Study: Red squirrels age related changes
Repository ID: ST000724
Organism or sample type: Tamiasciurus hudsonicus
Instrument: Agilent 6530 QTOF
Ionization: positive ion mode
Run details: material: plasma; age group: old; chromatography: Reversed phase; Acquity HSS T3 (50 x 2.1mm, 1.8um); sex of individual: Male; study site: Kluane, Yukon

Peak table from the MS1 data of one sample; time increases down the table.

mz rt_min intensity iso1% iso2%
259.633 22.46 6.6e3 - -
693.475 22.46 6.5e3 - -
530.342 22.46 6.0e3 - -
959.610 22.46 4.7e3 - -
617.281 22.46 4.0e3 - -
600.465 22.46 3.5e3 - -
796.504 22.46 3.0e3 - -
536.819 22.46 2.7e3 - -
534.825 22.46 9.3e3 - -
528.342 22.46 5.6e3 - -
780.510 22.46 4.6e3 - -
737.502 22.46 4.4e3 - -
765.490 22.46 4.2e3 82 -
557.316 22.46 3.7e3 - -
494.356 22.46 3.5e3 - -
505.333 22.46 2.8e3 - -
620.397 22.47 1.9e4 33 58
575.328 22.47 1.7e4 40 -
487.364 22.47 1.6e4 - -
437.341 22.47 1.5e4 - -
443.334 22.47 1.3e4 28 -
771.018 22.47 8.0e3 94 -
593.301 22.47 7.5e3 - -
690.414 22.47 7.2e3 44 -
331.263 22.47 5.1e3 - -
985.705 22.47 5.1e3 64 -
313.254 22.47 3.9e3 - -
484.354 22.47 3.7e3 - -
411.325 22.47 3.6e3 - -
400.312 22.47 2.8e3 - -
674.413 22.48 1.4e4 - -
575.404 22.48 1.1e4 44 -
676.421 22.48 7.7e3 37 -
644.391 22.48 6.6e3 - -
571.350 22.48 4.1e3 - -
698.429 22.48 3.6e3 - -
757.524 22.49 6.6e3 - -
775.495 22.49 5.8e3 78 60
602.302 22.49 5.1e3 - -
788.497 22.49 4.2e3 - -
752.468 22.49 3.9e3 48 -
281.247 22.49 2.8e3 - -
746.461 22.49 2.7e3 - -
308.191 22.50 1.5e4 - -
267.164 22.50 1.3e4 - -
326.165 22.50 9.7e3 - -
728.444 22.50 8.6e3 48 -
730.430 22.50 7.4e3 44 -
848.507 22.50 6.8e3 63 -
351.251 22.50 5.6e3 - -
642.377 22.50 5.3e3 47 -
365.189 22.50 5.0e3 - -
385.244 22.50 4.5e3 - -
519.835 22.50 4.4e3 - -
324.162 22.50 4.1e3 - -
612.326 22.50 4.1e3 - -
708.458 22.50 4.0e3 - -
696.422 22.50 3.9e3 - -
328.161 22.50 3.7e3 - -
774.475 22.50 3.6e3 - -
806.487 22.50 3.5e3 - -
581.345 22.50 3.4e3 - -
684.408 22.50 3.4e3 - -
652.412 22.50 3.1e3 - -
654.381 22.50 2.9e3 - -
323.255 22.50 2.9e3 - -
566.332 22.50 2.7e3 - -
712.424 22.50 2.7e3 - -
658.374 22.51 1.5e4 - -
636.390 22.51 1.3e4 44 -
309.210 22.51 5.8e3 - -
460.282 22.51 5.0e3 - -
663.462 22.51 4.9e3 - -
311.256 22.51 4.7e3 - -
585.373 22.51 4.2e3 - -
313.171 22.51 3.3e3 - -
305.662 22.51 3.2e3 - -
710.411 22.51 2.8e3 71 -
438.301 22.51 1.8e4 - -
535.332 22.51 1.3e4 - -
600.330 22.51 6.2e3 - -
659.387 22.51 5.0e3 - -
401.270 22.51 5.0e3 - -
388.760 22.51 4.6e3 54 -
790.490 22.51 4.3e3 47 -
639.414 22.51 3.7e3 - -
338.273 22.51 3.6e3 - -
457.791 22.51 3.6e3 - -
794.487 22.51 3.6e3 - -
451.794 22.52 1.8e4 48 -
372.312 22.52 1.6e4 - -
263.237 22.52 1.6e4 20 -
197.120 22.52 1.5e4 30 -
379.279 22.52 1.0e4 - -
283.642 22.52 1.0e4 33 -
304.154 22.52 8.4e3 32 -
460.780 22.52 7.5e3 - -
538.818 22.52 7.0e3 79 -
536.361 22.52 6.4e3 - -
284.640 22.52 5.8e3 39 -
590.303 22.52 5.8e3 - -
784.000 22.52 5.6e3 - -
411.208 22.52 5.3e3 - -
104.107 22.52 5.2e3 - -
282.643 22.52 4.7e3 - -
461.778 22.52 4.0e3 - -
539.815 22.52 3.9e3 - -
792.999 22.52 3.5e3 110 -
688.415 22.52 3.0e3 - -
365.266 22.53 7.9e3 26 -
605.286 22.53 3.9e3 - -
305.154 22.53 3.7e3 - -
624.383 22.53 2.8e3 - -
540.819 22.53 2.6e3 - -
256.264 22.54 1.8e4 - -
369.347 22.54 1.0e4 27 -
646.400 22.54 6.8e3 - -
515.338 22.54 4.7e3 - -
828.522 22.54 3.8e3 56 -
808.487 22.54 3.1e3 - -
831.495 22.54 2.8e3 - -
636.419 22.55 1.4e4 40 -
413.767 22.55 8.1e3 50 -
311.265 22.55 4.9e3 - -
826.517 22.55 4.3e3 - -
278.246 22.55 4.1e3 - -
690.431 22.56 1.5e4 42 -
303.230 22.56 1.1e4 - -
662.408 22.56 8.9e3 - -
260.658 22.56 8.0e3 - -
302.650 22.56 6.6e3 - -
716.425 22.56 6.3e3 - -
608.390 22.56 4.4e3 - -
844.515 22.56 4.2e3 52 -
660.416 22.56 4.0e3 - -
301.649 22.56 3.1e3 - -
303.650 22.56 3.1e3 - -
816.493 22.56 2.7e3 61 -
440.314 22.56 1.6e4 - -
351.257 22.56 1.4e4 - -
333.240 22.56 1.1e4 26 -
399.770 22.56 6.3e3 - -
648.416 22.56 5.3e3 46 -
462.299 22.56 5.2e3 - -
770.459 22.56 4.5e3 - -
734.455 22.56 4.5e3 51 -
567.343 22.56 4.1e3 - -
738.435 22.56 4.0e3 - -
415.285 22.56 3.9e3 - -
357.239 22.56 3.6e3 - -
757.434 22.56 3.4e3 - -
820.495 22.56 3.4e3 56 60
736.441 22.56 3.1e3 53 -
726.430 22.56 3.1e3 65 -
595.403 22.57 1.3e4 - -
668.393 22.57 1.2e4 37 -
159.093 22.57 1.1e4 23 -
305.244 22.57 1.0e4 21 21
696.441 22.57 1.0e4 42 -
688.423 22.57 9.1e3 40 -
301.211 22.57 7.9e3 - -
311.256 22.57 7.2e3 - -
746.457 22.57 6.5e3 48 52
432.773 22.57 6.3e3 65 -
663.447 22.57 6.0e3 - -
670.402 22.57 5.4e3 - -
768.448 22.57 5.2e3 46 75
634.407 22.57 5.1e3 - -
349.270 22.57 4.7e3 - -
682.421 22.57 4.7e3 - -
744.444 22.57 4.7e3 50 -
882.518 22.57 4.4e3 - -
788.469 22.57 4.4e3 - -
689.423 22.57 4.3e3 - -
708.444 22.57 4.3e3 - -
339.151 22.57 4.3e3 - -
758.453 22.57 4.2e3 49 -
283.263 22.57 4.2e3 - -
756.444 22.57 4.0e3 - -
580.396 22.57 3.7e3 - -
864.530 22.57 3.7e3 58 -
332.151 22.57 3.7e3 - -
750.450 22.57 3.6e3 - -
883.532 22.57 3.4e3 - -
628.324 22.57 3.2e3 - -
818.491 22.57 3.1e3 - -
453.325 22.57 3.1e3 - -
710.425 22.57 3.1e3 53 -
463.315 22.57 2.9e3 - -
671.417 22.57 2.8e3 - -
374.157 22.57 2.8e3 - -
635.396 22.57 2.8e3 - -
261.221 22.58 1.6e4 17 -
337.270 22.58 1.5e4 - -
718.427 22.58 1.5e4 45 28
333.152 22.58 1.1e4 - -
646.409 22.58 8.0e3 45 -
684.400 22.58 5.9e3 - -
686.418 22.58 5.0e3 - -
852.525 22.58 4.3e3 59 -
